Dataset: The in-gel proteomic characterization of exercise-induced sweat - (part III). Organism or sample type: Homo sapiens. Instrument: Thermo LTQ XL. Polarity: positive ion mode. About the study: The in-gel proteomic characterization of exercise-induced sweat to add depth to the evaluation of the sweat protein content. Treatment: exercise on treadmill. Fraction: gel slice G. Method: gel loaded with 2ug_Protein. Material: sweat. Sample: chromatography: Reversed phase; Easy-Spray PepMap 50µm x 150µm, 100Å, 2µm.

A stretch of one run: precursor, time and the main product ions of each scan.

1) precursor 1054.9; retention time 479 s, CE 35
m/z | Intensity
:--- | :---
613.5 | 0.02
735.1 | 0.03
825.8 | 0.06
866.8 | 0.08
885.0 | 0.02
889.0 | 0.03
908.4 | 0.02
940.1 | 0.17
940.9 | 0.05
959.0 | 0.09
960.7 | 1.00
961.4 | 0.02
978.8 | 0.27
979.6 | 0.04
1026.8 | 0.02

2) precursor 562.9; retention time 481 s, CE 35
m/z | Intensity
:--- | :---
341.1 | 0.03
401.2 | 0.03
449.1 | 0.04
468.2 | 0.05
469.0 | 0.12
475.1 | 0.06
544.3 | 0.09
545.0 | 1.00
545.8 | 0.02
562.5 | 0.23

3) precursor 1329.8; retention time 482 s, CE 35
m/z | Intensity
:--- | :---
1124.6 | 0.80
1143.0 | 0.59
1193.8 | 0.83
1215.6 | 0.99
1234.8 | 1.00
1235.4 | 0.25
1292.6 | 0.35

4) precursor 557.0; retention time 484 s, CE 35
m/z | Intensity
:--- | :---
463.0 | 0.04
539.8 | 1.00

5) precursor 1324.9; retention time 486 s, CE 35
m/z | Intensity
:--- | :---
971.6 | 0.16
1063.6 | 0.10
1078.3 | 0.30
1154.2 | 0.23
1188.8 | 0.11
1191.4 | 0.31
1208.1 | 0.05
1209.4 | 0.08
1210.7 | 0.35
1228.7 | 0.10
1230.9 | 1.00
1236.8 | 0.22
1249.1 | 0.62
1288.3 | 0.14
1289.6 | 0.25
1306.6 | 0.12

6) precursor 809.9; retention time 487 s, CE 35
m/z | Intensity
:--- | :---
622.9 | 0.03
697.1 | 0.02
716.1 | 0.03
716.8 | 0.27
733.9 | 0.02
775.0 | 0.05
791.8 | 0.64
792.8 | 1.00
793.8 | 0.06
809.5 | 0.11

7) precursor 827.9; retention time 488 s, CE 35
m/z | Intensity
:--- | :---
604.1 | 0.07
619.9 | 0.06
641.8 | 0.05
646.0 | 0.07
658.4 | 0.05
663.2 | 0.05
674.4 | 0.04
677.7 | 0.09
691.2 | 0.04
698.0 | 0.29
703.6 | 0.05
714.0 | 0.47
715.0 | 0.86
716.0 | 0.07
716.8 | 0.07
732.6 | 0.38
733.6 | 0.30
734.9 | 0.88
752.9 | 0.15
785.8 | 0.05
792.0 | 0.45
796.5 | 0.05
809.3 | 0.28
810.1 | 0.38
810.7 | 0.37
811.6 | 1.00
812.4 | 0.05
827.9 | 0.05

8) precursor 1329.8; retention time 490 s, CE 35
m/z | Intensity
:--- | :---
697.1 | 0.18
978.3 | 0.24
1048.9 | 0.26
1100.4 | 0.15
1113.4 | 0.22
1140.7 | 0.54
1150.9 | 0.19
1192.6 | 0.80
1193.7 | 0.13
1196.5 | 1.00
1215.1 | 0.74
1233.4 | 0.38
1234.8 | 0.80
1254.7 | 0.24
1292.0 | 0.48

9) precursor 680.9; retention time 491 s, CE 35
m/z | Intensity
:--- | :---
492.9 | 0.07
586.8 | 1.00
604.3 | 0.03
604.9 | 0.12
662.7 | 0.08

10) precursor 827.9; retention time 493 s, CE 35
m/z | Intensity
:--- | :---
598.2 | 0.08
604.8 | 0.04
621.1 | 0.05
640.2 | 0.05
640.8 | 0.11
677.0 | 0.10
697.5 | 0.60
698.3 | 0.06
707.4 | 0.05
711.9 | 0.05
713.3 | 0.13
714.1 | 0.31
714.9 | 0.95
715.7 | 0.05
728.0 | 0.04
732.6 | 0.39
733.8 | 0.52
735.0 | 1.00
752.6 | 0.26
753.4 | 0.11
755.7 | 0.05
785.8 | 0.06
791.9 | 0.33
792.9 | 0.18
801.3 | 0.04
809.9 | 0.53
811.1 | 0.50
811.8 | 0.76

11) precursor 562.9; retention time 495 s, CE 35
m/z | Intensity
:--- | :---
448.9 | 0.03
469.0 | 0.05
475.1 | 0.03
544.9 | 1.00
545.8 | 0.02
562.9 | 0.11

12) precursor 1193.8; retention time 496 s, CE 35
m/z | Intensity
:--- | :---
962.8 | 0.52
965.0 | 0.16
1080.0 | 0.20
1099.3 | 1.00
1161.3 | 0.51
1177.0 | 0.43
1182.7 | 0.24
1190.8 | 0.56

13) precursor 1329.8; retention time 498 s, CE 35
m/z | Intensity
:--- | :---
1141.1 | 0.41
1214.1 | 1.00
1215.0 | 0.66
1235.1 | 0.87
1329.6 | 0.53

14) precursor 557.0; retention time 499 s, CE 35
m/z | Intensity
:--- | :---
463.0 | 0.04
539.8 | 1.00
557.3 | 0.03

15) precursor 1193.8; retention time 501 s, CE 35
m/z | Intensity
:--- | :---
730.4 | 0.12
921.1 | 0.09
964.7 | 0.16
966.6 | 0.09
1030.0 | 0.09
1078.7 | 0.37
1079.9 | 0.20
1084.0 | 0.16
1097.0 | 0.11
1099.5 | 1.00

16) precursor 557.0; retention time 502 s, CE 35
m/z | Intensity
:--- | :---
462.9 | 0.04
539.8 | 1.00
556.7 | 0.03

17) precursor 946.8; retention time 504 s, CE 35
m/z | Intensity
:--- | :---
717.0 | 0.07
733.8 | 0.03
734.9 | 0.09
789.2 | 0.02
810.2 | 0.04
810.9 | 1.00
813.7 | 0.03
814.9 | 0.07
827.6 | 0.08
828.6 | 0.17
829.5 | 0.03
832.1 | 0.12
833.0 | 0.12
835.2 | 0.02
850.9 | 0.05
851.9 | 0.04
852.8 | 0.60
869.7 | 0.06
870.8 | 0.05
910.4 | 0.03
927.8 | 0.07
928.7 | 0.12
929.6 | 0.02

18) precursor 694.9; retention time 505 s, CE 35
m/z | Intensity
:--- | :---
508.8 | 0.03
582.9 | 0.04
584.9 | 0.08
586.8 | 0.03
602.8 | 1.00
620.5 | 0.03
678.8 | 0.42

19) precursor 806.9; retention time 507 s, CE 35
m/z | Intensity
:--- | :---
535.1 | 0.04
547.0 | 0.07
589.6 | 0.09
619.2 | 0.15
670.5 | 0.12
671.2 | 0.14
675.0 | 0.20
680.9 | 0.07
691.9 | 0.42
693.0 | 0.48
696.4 | 0.04
709.5 | 0.08
711.0 | 0.16
711.9 | 0.20
712.9 | 1.00
713.8 | 0.16
730.1 | 0.07
730.8 | 0.16
748.8 | 0.04
764.8 | 0.10
770.8 | 0.11
771.8 | 0.05
774.5 | 0.10
786.6 | 0.06
787.9 | 0.17
789.0 | 0.68
789.7 | 0.25
807.2 | 0.05

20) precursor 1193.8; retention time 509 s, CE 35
m/z | Intensity
:--- | :---
921.4 | 0.17
936.7 | 0.45
959.4 | 0.24
1014.6 | 0.09
1058.1 | 0.23
1060.9 | 0.27
1078.9 | 1.00
1080.1 | 0.10
1095.6 | 0.08
1096.9 | 0.25
1097.7 | 0.17
1099.0 | 0.44
1100.1 | 0.31
1123.7 | 0.39
1171.4 | 0.36
1175.1 | 0.17
1175.9 | 0.16

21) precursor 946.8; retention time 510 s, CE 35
m/z | Intensity
:--- | :---
598.4 | 0.06
692.6 | 0.02
717.0 | 0.15
739.0 | 0.02
758.8 | 0.03
810.9 | 1.00
828.2 | 0.21
831.8 | 0.03
832.8 | 0.06
840.9 | 0.02
851.2 | 0.02
852.8 | 0.72
855.7 | 0.03
870.5 | 0.13
871.1 | 0.03
926.8 | 0.03
928.8 | 0.04
942.3 | 0.03
947.1 | 0.05

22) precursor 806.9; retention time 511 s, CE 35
m/z | Intensity
:--- | :---
546.9 | 0.11
565.1 | 0.05
578.6 | 0.05
593.7 | 0.08
618.7 | 0.09
659.0 | 0.12
671.4 | 0.07
674.9 | 0.12
691.7 | 0.22
692.9 | 1.00
694.1 | 0.04
708.4 | 0.15
710.2 | 0.10
711.0 | 0.26
712.2 | 0.34
712.9 | 0.97
729.9 | 0.10
730.9 | 0.32
735.1 | 0.05
735.9 | 0.05
748.2 | 0.06
769.8 | 0.08
786.9 | 0.05
787.8 | 0.22
788.9 | 0.73
789.9 | 0.13
793.1 | 0.09
806.9 | 0.06

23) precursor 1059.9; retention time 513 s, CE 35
m/z | Intensity
:--- | :---
650.2 | 0.05
707.0 | 0.10
796.1 | 0.06
800.0 | 0.15
809.0 | 0.37
873.7 | 0.19
893.0 | 0.06
908.6 | 0.22
945.0 | 0.45
945.9 | 0.50
948.7 | 0.16
959.0 | 0.07
964.7 | 0.82
965.6 | 1.00
983.0 | 0.20
995.8 | 0.13
999.2 | 0.30
1000.9 | 0.20
1040.9 | 0.23
1041.6 | 0.39
1042.3 | 0.09

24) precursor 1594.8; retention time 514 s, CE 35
m/z | Intensity
:--- | :---
939.2 | 1.00
1481.0 | 0.90

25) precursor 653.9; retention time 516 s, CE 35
m/z | Intensity
:--- | :---
339.3 | 0.08
371.1 | 0.07
404.0 | 0.06
465.3 | 0.07
490.8 | 0.06
492.2 | 0.08
505.9 | 0.06
517.1 | 0.08
522.8 | 0.13
538.4 | 0.08
539.0 | 0.48
539.8 | 0.88
540.4 | 0.10
557.2 | 0.20
559.0 | 1.00
559.8 | 0.35
560.8 | 0.14
575.7 | 0.07
577.0 | 0.17
578.0 | 0.13
594.8 | 0.15
598.7 | 0.06
612.0 | 0.06
616.9 | 0.10
635.1 | 0.27
635.9 | 0.36
637.0 | 0.34
654.2 | 0.15

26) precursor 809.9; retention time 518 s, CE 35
m/z | Intensity
:--- | :---
622.9 | 0.02
697.1 | 0.02
716.4 | 0.06
717.1 | 0.22
734.1 | 0.06
774.9 | 0.06
791.9 | 0.72
792.8 | 1.00
793.8 | 0.04
809.7 | 0.12

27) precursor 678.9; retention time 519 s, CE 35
m/z | Intensity
:--- | :---
492.9 | 0.10
567.1 | 0.03
585.3 | 0.03
586.3 | 0.08
586.9 | 1.00
604.8 | 0.14
662.0 | 0.02
662.9 | 0.04

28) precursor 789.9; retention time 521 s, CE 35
m/z | Intensity
:--- | :---
551.3 | 0.05
561.2 | 0.10
562.2 | 0.05
563.2 | 0.18
582.2 | 0.06
605.9 | 0.09
633.2 | 0.05
653.0 | 0.04
657.9 | 0.05
675.0 | 0.66
675.9 | 0.34
692.9 | 0.04
695.0 | 1.00
696.1 | 0.83
704.0 | 0.03
711.8 | 0.09
713.2 | 0.18
713.8 | 0.13
714.5 | 0.03
720.2 | 0.03
731.4 | 0.13
752.8 | 0.26
754.1 | 0.04
759.9 | 0.05
770.9 | 0.91
772.1 | 0.49
773.1 | 0.41
789.8 | 0.07

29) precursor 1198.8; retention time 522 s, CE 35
m/z | Intensity
:--- | :---
914.6 | 0.04
951.7 | 0.15
952.8 | 0.08
966.5 | 0.12
969.8 | 0.12
990.8 | 0.15
1011.0 | 0.14
1029.3 | 0.04
1047.8 | 0.07
1067.7 | 0.04
1078.6 | 0.04
1083.7 | 0.24
1084.7 | 0.18
1085.3 | 0.25
1086.6 | 0.07
1102.8 | 0.11
1104.0 | 0.49
1104.8 | 1.00
1113.2 | 0.04
1120.7 | 0.07
1142.8 | 0.03
1180.8 | 0.17

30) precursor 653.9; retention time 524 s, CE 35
m/z | Intensity
:--- | :---
267.5 | 0.04
445.5 | 0.05
452.2 | 0.04
482.7 | 0.11
488.2 | 0.13
509.3 | 0.04
517.2 | 0.13
521.1 | 0.05
522.9 | 0.23
538.8 | 0.48
540.0 | 0.87
559.0 | 1.00
559.9 | 0.46
563.3 | 0.05
569.3 | 0.04
576.0 | 0.07
578.1 | 0.08
592.6 | 0.05
594.6 | 0.10
608.6 | 0.08
611.9 | 0.26
612.9 | 0.15
617.0 | 0.07
623.1 | 0.05
631.1 | 0.06
634.9 | 0.30
635.9 | 0.45
653.9 | 0.14

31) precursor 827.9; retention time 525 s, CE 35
m/z | Intensity
:--- | :---
508.1 | 0.05
522.8 | 0.03
527.0 | 0.05
563.1 | 0.04
583.3 | 0.05
603.5 | 0.05
619.8 | 0.09
640.3 | 0.13
661.0 | 0.09
697.7 | 0.44
713.8 | 0.37
715.1 | 1.00
715.7 | 0.13
723.9 | 0.03
732.7 | 0.41
733.7 | 0.38
734.8 | 0.63
735.5 | 0.10
738.5 | 0.07
751.6 | 0.05
752.6 | 0.20
754.6 | 0.03
768.8 | 0.04
791.7 | 0.17
792.5 | 0.09
809.8 | 0.28
811.0 | 0.79
811.9 | 0.82

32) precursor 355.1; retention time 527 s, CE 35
m/z | Intensity
:--- | :---
267.0 | 1.00
284.9 | 0.16
336.9 | 0.03
339.1 | 0.05

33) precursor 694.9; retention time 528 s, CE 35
m/z | Intensity
:--- | :---
509.1 | 0.03
583.0 | 0.05
584.8 | 0.14
586.8 | 0.03
602.2 | 0.12
602.9 | 1.00
604.8 | 0.02
619.4 | 0.02
620.0 | 0.03
678.8 | 0.52

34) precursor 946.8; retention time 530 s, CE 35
m/z | Intensity
:--- | :---
610.4 | 0.03
674.4 | 0.03
697.0 | 0.03
703.6 | 0.07
718.8 | 0.02
732.9 | 0.03
733.9 | 0.02
734.9 | 0.06
758.9 | 0.09
810.9 | 0.92
813.8 | 0.03
814.9 | 0.06
828.2 | 0.23
830.8 | 0.02
832.6 | 0.08
835.7 | 0.04
850.5 | 0.04
852.8 | 1.00
857.1 | 0.03
870.4 | 0.12
871.3 | 0.14
874.3 | 0.03
902.7 | 0.07
910.7 | 0.02
928.0 | 0.12
928.9 | 0.12
929.5 | 0.05

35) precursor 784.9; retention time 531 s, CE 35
m/z | Intensity
:--- | :---
446.2 | 0.05
525.0 | 0.11
576.1 | 0.07
577.0 | 0.05
579.9 | 0.07
588.3 | 0.04
597.0 | 0.13
598.8 | 0.05
599.7 | 0.04
601.1 | 0.06
613.6 | 0.03
619.1 | 0.12
649.0 | 0.04
670.0 | 0.41
670.8 | 0.56
671.6 | 0.04
688.4 | 0.14
689.1 | 0.09
690.7 | 1.00
691.4 | 0.08
707.8 | 0.05
708.6 | 0.28
713.3 | 0.04
740.5 | 0.06
765.8 | 0.34
766.9 | 0.29
767.9 | 0.08
784.8 | 0.07

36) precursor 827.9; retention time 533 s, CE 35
m/z | Intensity
:--- | :---
548.1 | 0.08
568.7 | 0.09
613.2 | 0.05
643.0 | 0.08
669.7 | 0.05
676.0 | 0.05
697.5 | 0.13
698.1 | 0.28
713.9 | 0.32
714.9 | 1.00
715.8 | 0.07
732.4 | 0.23
733.5 | 0.19
734.7 | 0.98
751.4 | 0.07
752.3 | 0.07
770.9 | 0.06
773.1 | 0.04
775.7 | 0.05
780.9 | 0.04
791.9 | 0.16
793.0 | 0.13
809.7 | 0.25
810.7 | 0.73
811.6 | 0.60
812.4 | 0.09
826.2 | 0.05
827.6 | 0.06

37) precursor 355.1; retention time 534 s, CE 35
m/z | Intensity
:--- | :---
267.1 | 1.00
284.9 | 0.17
339.0 | 0.04

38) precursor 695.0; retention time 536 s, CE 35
m/z | Intensity
:--- | :---
582.7 | 0.07
584.8 | 0.10
586.9 | 0.02
602.8 | 1.00
620.6 | 0.03
678.1 | 0.04
678.8 | 0.39

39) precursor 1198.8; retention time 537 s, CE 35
m/z | Intensity
:--- | :---
952.4 | 0.94
1003.0 | 0.48
1010.4 | 0.20
1047.3 | 0.24
1048.7 | 0.30
1075.3 | 0.32
1083.9 | 0.30
1084.8 | 0.85
1102.5 | 0.56
1104.1 | 0.61
1104.7 | 1.00
1121.7 | 0.74
1122.7 | 0.93
1180.7 | 0.19

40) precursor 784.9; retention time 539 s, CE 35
m/z | Intensity
:--- | :---
408.8 | 0.02
441.1 | 0.06
523.3 | 0.03
574.7 | 0.07
579.2 | 0.04
599.1 | 0.09
611.6 | 0.04
615.7 | 0.03
647.0 | 0.08
648.1 | 0.05
652.9 | 0.04
668.9 | 0.04
669.9 | 0.33
670.9 | 0.49
688.1 | 0.08
689.3 | 0.06
690.1 | 0.32
691.0 | 1.00
707.4 | 0.06
708.2 | 0.11
708.9 | 0.15
726.8 | 0.04
740.9 | 0.11
759.0 | 0.06
765.1 | 0.03
766.2 | 0.30
767.1 | 0.34
767.9 | 0.02

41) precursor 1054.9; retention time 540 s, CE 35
m/z | Intensity
:--- | :---
696.4 | 0.02
701.0 | 0.03
718.9 | 0.03
794.8 | 0.05
825.1 | 0.03
867.0 | 0.08
883.8 | 0.03
884.7 | 0.03
888.9 | 0.04
918.5 | 0.04
922.0 | 0.03
940.8 | 0.15
960.1 | 0.12
960.8 | 1.00
978.7 | 0.28

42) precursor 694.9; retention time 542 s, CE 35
m/z | Intensity
:--- | :---
492.9 | 0.02
582.9 | 0.04
584.8 | 0.13
586.8 | 0.04
600.8 | 0.03
602.3 | 0.14
602.9 | 1.00
604.9 | 0.02
619.7 | 0.03
620.7 | 0.03
678.2 | 0.06
678.8 | 0.42

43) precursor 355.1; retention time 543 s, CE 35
m/z | Intensity
:--- | :---
267.0 | 1.00
284.9 | 0.15
337.0 | 0.02
339.1 | 0.04

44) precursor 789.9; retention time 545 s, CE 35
m/z | Intensity
:--- | :---
374.7 | 0.07
416.9 | 0.06
497.4 | 0.09
561.4 | 0.08
569.0 | 0.08
582.1 | 0.08
602.3 | 0.21
619.2 | 0.07
624.0 | 0.11
645.2 | 0.06
647.1 | 0.09
658.3 | 0.23
669.8 | 0.07
674.9 | 0.49
675.9 | 0.71
677.1 | 0.07
693.1 | 0.08
695.0 | 1.00
695.9 | 0.95
713.0 | 0.09
714.0 | 0.26
715.9 | 0.13
716.8 | 0.07
754.0 | 0.45
770.6 | 0.43
771.8 | 0.89
772.6 | 0.54
789.8 | 0.15

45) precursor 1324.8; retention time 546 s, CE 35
m/z | Intensity
:--- | :---
964.3 | 0.03
970.9 | 0.05
1042.9 | 0.07
1064.6 | 0.02
1077.4 | 0.03
1082.6 | 0.04
1095.7 | 0.02
1117.1 | 0.05
1135.9 | 0.07
1137.0 | 0.11
1159.0 | 0.11
1173.9 | 0.10
1192.0 | 0.21
1228.2 | 0.13
1230.5 | 1.00
1231.2 | 0.25
1248.6 | 0.12
1252.0 | 0.05
1288.3 | 0.08
1304.4 | 0.03
1305.8 | 0.02

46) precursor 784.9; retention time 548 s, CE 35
m/z | Intensity
:--- | :---
367.3 | 0.03
411.1 | 0.03
575.9 | 0.04
576.9 | 0.05
581.5 | 0.03
587.5 | 0.05
614.9 | 0.04
627.1 | 0.06
646.4 | 0.05
647.1 | 0.06
651.8 | 0.05
653.2 | 0.05
669.4 | 0.12
670.3 | 0.44
670.9 | 0.27
673.0 | 0.12
687.4 | 0.03
689.8 | 0.19
690.8 | 1.00
707.9 | 0.11
708.9 | 0.31
711.0 | 0.06
740.8 | 0.21
758.6 | 0.05
765.7 | 0.27
767.0 | 0.25
767.8 | 0.15
785.1 | 0.07

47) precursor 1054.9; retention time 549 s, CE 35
m/z | Intensity
:--- | :---
795.0 | 0.03
866.9 | 0.06
888.7 | 0.05
918.9 | 0.03
940.0 | 0.03
940.9 | 0.07
960.7 | 1.00
978.7 | 0.34
997.2 | 0.02
1037.1 | 0.03

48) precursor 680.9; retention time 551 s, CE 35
m/z | Intensity
:--- | :---
493.0 | 0.10
566.8 | 0.02
586.9 | 1.00
604.7 | 0.17
662.9 | 0.07

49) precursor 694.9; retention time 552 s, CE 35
m/z | Intensity
:--- | :---
508.6 | 0.02
583.1 | 0.03
584.9 | 0.13
586.7 | 0.02
602.3 | 0.15
602.9 | 1.00
620.3 | 0.03
678.8 | 0.42

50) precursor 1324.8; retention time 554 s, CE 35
m/z | Intensity
:--- | :---
661.0 | 0.13
876.7 | 0.03
894.1 | 0.05
970.7 | 0.06
1077.9 | 0.02
1137.4 | 0.05
1138.9 | 0.05
1155.7 | 0.08
1191.6 | 0.14
1209.9 | 0.17
1210.7 | 0.21
1229.8 | 0.13
1230.8 | 1.00
1246.2 | 0.05
1248.6 | 0.04

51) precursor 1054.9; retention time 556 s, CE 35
m/z | Intensity
:--- | :---
794.9 | 0.03
830.4 | 0.02
866.8 | 0.10
888.5 | 0.02
940.5 | 0.02
941.1 | 0.07
958.9 | 0.03
960.7 | 1.00
978.7 | 0.35
